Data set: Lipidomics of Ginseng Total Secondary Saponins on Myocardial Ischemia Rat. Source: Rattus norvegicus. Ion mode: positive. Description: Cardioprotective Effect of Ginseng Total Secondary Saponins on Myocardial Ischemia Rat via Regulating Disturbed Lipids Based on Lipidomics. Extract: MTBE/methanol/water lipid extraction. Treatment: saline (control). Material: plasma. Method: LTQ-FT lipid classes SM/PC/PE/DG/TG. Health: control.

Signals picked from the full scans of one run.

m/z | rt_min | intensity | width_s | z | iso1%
879.741 | 15.82 | 1.2e5 | 13 | 1 | 68
822.755 | 15.82 | 1.1e5 | 13 | - | -
874.705 | 15.82 | 4.5e4 | 4 | - | -
848.770 | 15.84 | 1.3e6 | 10 | 1 | 65
875.828 | 15.84 | 3.1e4 | 13 | - | -
874.785 | 15.85 | 6.1e6 | 9 | 1 | 63
900.801 | 15.85 | 9.2e5 | 10 | 1 | 58
925.796 | 15.85 | 2.9e5 | 9 | 1 | 51
437.392 | 15.85 | 1.7e5 | 8 | 2 | 51
875.729 | 15.85 | 5.8e4 | 8 | - | -
902.807 | 15.90 | 1.5e5 | 12 | - | -
823.758 | 15.90 | 6.0e4 | 10 | - | -
951.811 | 15.90 | 4.4e4 | 13 | - | -
874.726 | 15.90 | 3.6e4 | 5 | - | -
815.581 | 15.94 | 6.8e4 | 10 | - | -
668.633 | 15.94 | 6.6e4 | 4 | - | -
873.774 | 15.99 | 2.8e4 | 22 | - | -
926.817 | 16.00 | 2.7e5 | 17 | 1 | 65
701.493 | 16.00 | 1.8e5 | 28 | - | -
953.836 | 16.00 | 3.5e4 | 11 | 1 | 43
810.755 | 16.06 | 6.5e4 | 9 | 1 | 65
952.833 | 16.06 | 5.2e4 | 6 | - | -
931.772 | 16.06 | 1.6e4 | 12 | - | -
862.786 | 16.08 | 2.0e5 | 9 | 1 | 56
836.770 | 16.08 | 1.1e5 | 10 | 1 | 54
929.827 | 16.08 | 1.5e4 | 7 | - | -
690.618 | 16.11 | 1.4e4 | 15 | - | -
888.801 | 16.13 | 1.4e5 | 9 | 1 | 55
838.776 | 16.13 | 1.7e4 | 6 | - | -
862.749 | 16.13 | 1.3e4 | 7 | - | -
872.771 | 16.14 | 3.9e4 | 27 | - | -
914.818 | 16.14 | 2.9e4 | 19 | 1 | 61
905.757 | 16.14 | 1.8e4 | 14 | - | -
905.677 | 16.14 | 6.5e3 | 6 | - | -
703.500 | 16.16 | 1.3e4 | 8 | - | -
920.770 | 16.20 | 1.5e4 | 14 | - | -
588.410 | 16.25 | 1.8e4 | 12 | - | -
921.775 | 16.25 | 9.9e3 | 13 | - | -
934.858 | 16.27 | 1.8e4 | 8 | - | -
899.789 | 16.27 | 1.1e4 | 16 | - | -
